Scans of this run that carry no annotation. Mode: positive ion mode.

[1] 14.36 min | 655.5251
175.1331:3 233.1792:3 275.1624:5 298.8768:3 653.5121:83 655.5258:100

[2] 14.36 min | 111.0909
88.0025:10 94.0709:12 105.9439:4 109.0213:10 111.0900:100

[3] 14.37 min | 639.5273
185.1511:3 252.2659:3 267.0893:3 268.3046:3 280.2669:4 330.2549:5 345.2738:3 374.3182:3 414.3793:4 501.2177:5 556.8000:5 583.4146:3 618.5513:5 621.5703:4 621.6296:4 636.4691:3 636.5350:8 637.2238:3 637.4395:3 637.5172:41 637.9516:6 639.5259:100

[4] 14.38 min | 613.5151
163.1284:4 183.1143:3 207.1770:4 263.1637:8 265.1640:4 283.2544:3 297.2527:3 307.2658:4 335.2622:4 355.0638:3 402.3474:4 422.9572:5 446.9003:3 464.2138:3 517.4135:4 525.4781:4 561.4771:3 609.5876:4 610.4971:6 611.1749:5 611.4954:36 613.5179:100

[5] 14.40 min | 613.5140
110.1037:3 147.0689:3 150.0469:2 203.1765:3 223.1299:3 253.8401:3 263.1638:7 339.3079:3 345.2822:3 349.3126:3 354.3437:4 401.3232:3 419.3786:2 571.5086:5 610.1177:3 610.2003:3 610.4830:3 610.5785:4 611.3152:4 611.5005:25 611.8896:3 613.5156:100

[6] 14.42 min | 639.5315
149.0925:4 280.2457:3 285.2212:3 292.2005:3 297.2417:3 332.2678:3 336.3412:5 337.2622:3 399.3822:3 490.2951:3 521.4289:4 530.5051:3 538.5504:4 547.5071:3 575.5176:4 611.9984:4 623.5187:3 636.4366:4 637.1776:4 637.3864:3 637.5136:24 639.5341:100

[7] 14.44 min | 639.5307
90.9768:2 101.0722:9 149.1078:4 177.1657:3 195.0783:3 205.1897:2 233.2220:3 245.2211:4 330.2541:5 330.2937:3 365.3007:2 403.3969:3 527.4837:2 553.2405:2 574.2813:2 603.2792:3 636.2784:2 636.4922:9 636.5856:2 637.4464:3 637.5114:12 639.5350:100

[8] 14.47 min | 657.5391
198.1253:3 654.5130:25 655.5259:100 657.5381:69

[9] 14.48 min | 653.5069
129.0704:3 155.1039:3 184.8925:3 215.1483:5 221.2195:3 233.1740:3 235.2482:3 237.1440:2 252.8745:3 265.2646:4 267.1780:4 307.2640:4 345.2210:4 369.7575:3 393.8603:2 447.3948:2 597.5092:3 615.5227:5 650.5717:4 651.4376:4 651.5203:4 653.5099:100

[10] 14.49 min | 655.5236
104.1209:2 157.1066:2 166.0923:2 166.1278:2 223.1392:2 247.8301:2 270.7133:2 275.1624:3 337.2760:2 346.2546:3 434.1412:2 545.3767:2 554.3519:2 613.6015:2 618.5477:2 623.4143:2 652.4628:3 652.5927:2 653.4407:3 653.5149:47 653.5905:2 655.5261:100

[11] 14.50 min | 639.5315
101.0694:15 102.0690:2 102.1265:2 153.0867:3 193.0415:2 247.1352:2 262.2730:2 263.1657:2 537.5330:2 547.5020:4 569.4698:2 571.5258:2 600.8911:2 636.4539:5 637.1833:3 637.4141:5 637.4413:5 637.5137:21 637.5729:3 637.6838:3 637.9177:2 639.5312:100

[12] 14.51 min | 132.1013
86.0952:100 87.1007:9 117.0410:5 121.9636:15 132.1013:90

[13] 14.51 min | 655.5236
117.0910:2 175.1357:2 223.1281:3 247.1716:2 247.8284:2 248.1703:3 259.2128:2 344.2349:3 345.2416:2 371.9160:2 466.4041:2 476.3204:2 612.0121:1 617.5768:3 635.5220:2 652.5590:2 653.4184:2 653.5120:50 655.5231:100

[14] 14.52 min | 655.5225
175.1414:2 215.1416:2 247.8410:3 259.2105:2 307.1373:2 311.2119:2 333.1820:2 352.2374:2 447.3106:2 467.3109:2 559.4809:2 571.5107:2 589.7098:2 594.5193:2 612.4616:1 652.2104:1 653.2701:1 653.3975:3 653.5118:45 655.5229:100

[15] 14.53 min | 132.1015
86.0957:79 87.0977:7 117.9568:5 123.9631:16 132.0993:100

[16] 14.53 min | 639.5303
101.0699:6 166.0835:3 192.0836:4 193.0587:5 207.0187:3 267.0001:5 291.2028:3 330.2516:4 399.3941:3 467.3068:3 573.5042:4 588.5468:4 604.5140:4 625.6678:6 631.9041:4 633.4662:5 636.4312:11 636.4701:14 637.1794:5 637.4304:6 637.5131:21 639.5291:100

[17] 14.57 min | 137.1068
80.0472:7 137.1064:100

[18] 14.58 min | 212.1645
130.0851:100 137.0984:23 145.0382:19 145.0861:25 152.0084:15 172.1278:18 173.0848:21 200.1365:23 212.1663:64

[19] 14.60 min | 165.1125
84.0765:9 107.0489:8 108.0432:6 115.9570:8 119.9752:11 123.0886:9 124.0842:49 148.0839:14 149.0866:10 165.1132:100

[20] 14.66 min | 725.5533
86.0947:5 108.0937:4 146.9837:20 184.0789:7 226.9518:4 280.2630:5 313.2821:6 361.2732:4 362.2668:6 364.2576:7 502.5084:4 542.4904:52 543.4888:14 584.5189:5 646.3936:4 666.4839:48 667.4868:14 685.4194:9 686.4332:4 693.4313:4 723.4769:4 725.5535:100

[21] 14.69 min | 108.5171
80.9403:13 87.0058:36 92.9432:32 95.0009:44 96.0081:57 96.9851:33 97.0080:40 97.9922:35 98.0148:100 98.9505:43 99.9470:26 105.0158:27 106.0135:29

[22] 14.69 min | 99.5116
78.9960:7 88.0034:44 92.9459:5 96.9683:4 96.9848:5 97.0100:100 97.0878:7 98.0053:13

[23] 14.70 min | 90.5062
78.9987:30 81.9607:5 87.0030:88 87.9571:15 88.0036:100 88.0727:13 89.0010:11

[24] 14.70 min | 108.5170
77.9975:32 85.9453:5 86.0057:8 87.0024:79 89.0031:11 90.0263:7 94.9522:5 95.0097:6 96.0094:100 98.0144:65 99.9464:4 105.0073:8 107.0167:19

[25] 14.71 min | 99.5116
78.9922:11 79.9954:5 87.0033:15 88.0027:93 89.0028:4 90.9490:5 96.0101:10 97.0082:100 98.0067:31

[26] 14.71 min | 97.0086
77.9964:10 87.0029:100 88.0062:23 90.9469:9

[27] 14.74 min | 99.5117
77.9980:11 78.9967:19 79.9830:6 80.9306:6 86.9747:6 87.0035:46 88.0030:30 89.9983:6 91.0093:4 96.0082:48 97.0088:100 98.0076:18

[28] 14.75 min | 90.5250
77.9970:7 78.9982:12 79.0157:26 83.9943:5 87.0027:100 87.9224:7 88.0033:78 88.0214:47 89.0010:6

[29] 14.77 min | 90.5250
77.9977:12 79.0184:18 81.9577:6 87.0033:100 87.9396:9 88.0032:31 88.0219:23 89.0036:6

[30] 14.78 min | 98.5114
78.0585:4 86.0065:7 87.0029:100 88.0023:26 88.0206:7 88.9992:7 90.0019:8 90.9445:6 93.0029:9 96.0074:76 97.0078:31

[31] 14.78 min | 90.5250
77.9967:18 78.9929:10 79.0147:9 87.0038:100 88.0038:22 88.0228:32

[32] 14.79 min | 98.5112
77.0093:14 86.0055:11 87.0040:95 88.0218:23 88.9562:9 90.9477:12 92.9456:11 95.0116:12 96.0078:100

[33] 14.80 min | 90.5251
77.9967:12 79.0179:13 82.9885:4 87.0020:100 88.0043:18 88.0227:36

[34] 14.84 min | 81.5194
76.5122:44 77.5258:4 79.0164:100 79.5207:11

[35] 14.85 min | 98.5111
77.9972:6 82.9940:9 84.9434:6 86.0035:20 87.0034:100 88.0042:9 88.0215:8 89.0054:6 90.0090:16 90.9468:11 95.0080:6 96.0096:89 97.0081:15

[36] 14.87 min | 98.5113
86.0095:5 87.0026:100 88.0781:4 90.9454:7 95.0115:10 96.0089:73 96.0793:7 97.0072:3

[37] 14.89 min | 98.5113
86.0039:9 87.0029:100 90.9446:4 95.0118:7 96.0092:69

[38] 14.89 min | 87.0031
75.0069:51 84.0151:100

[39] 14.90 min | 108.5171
77.9970:14 86.0061:12 87.0029:100 96.0082:65 98.0133:4 99.0121:4 99.9468:6 105.0144:5

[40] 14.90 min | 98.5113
77.9982:13 86.0050:10 87.0031:100 89.0160:3 90.9474:10 95.0113:7 96.0088:62 97.0096:10

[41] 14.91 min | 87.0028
80.0116:14 83.0592:14 84.0134:100 87.0025:41

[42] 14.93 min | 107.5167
76.9984:10 79.0229:9 81.9973:8 82.9765:5 84.0135:7 86.0035:55 88.9536:9 89.9616:6 93.0192:100 93.1310:4 95.0139:17 96.0238:8 97.0241:9 97.9564:11 98.0169:6 104.0298:7 105.0311:17

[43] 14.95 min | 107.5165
75.0073:16 84.0150:37 86.0058:28 87.0018:4 93.0196:100 94.0202:9 95.0113:64 96.0102:7 104.0143:7

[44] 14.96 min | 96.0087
77.0008:3 77.9971:12 86.0063:10 87.0030:100 90.9481:3 96.0090:45

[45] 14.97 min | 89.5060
77.0002:4 77.9982:10 86.0046:13 87.0032:100

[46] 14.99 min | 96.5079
75.0079:3 77.9983:12 86.0046:17 87.0029:100 90.9469:24

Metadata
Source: Mus musculus
Instrument: maXis
Preparation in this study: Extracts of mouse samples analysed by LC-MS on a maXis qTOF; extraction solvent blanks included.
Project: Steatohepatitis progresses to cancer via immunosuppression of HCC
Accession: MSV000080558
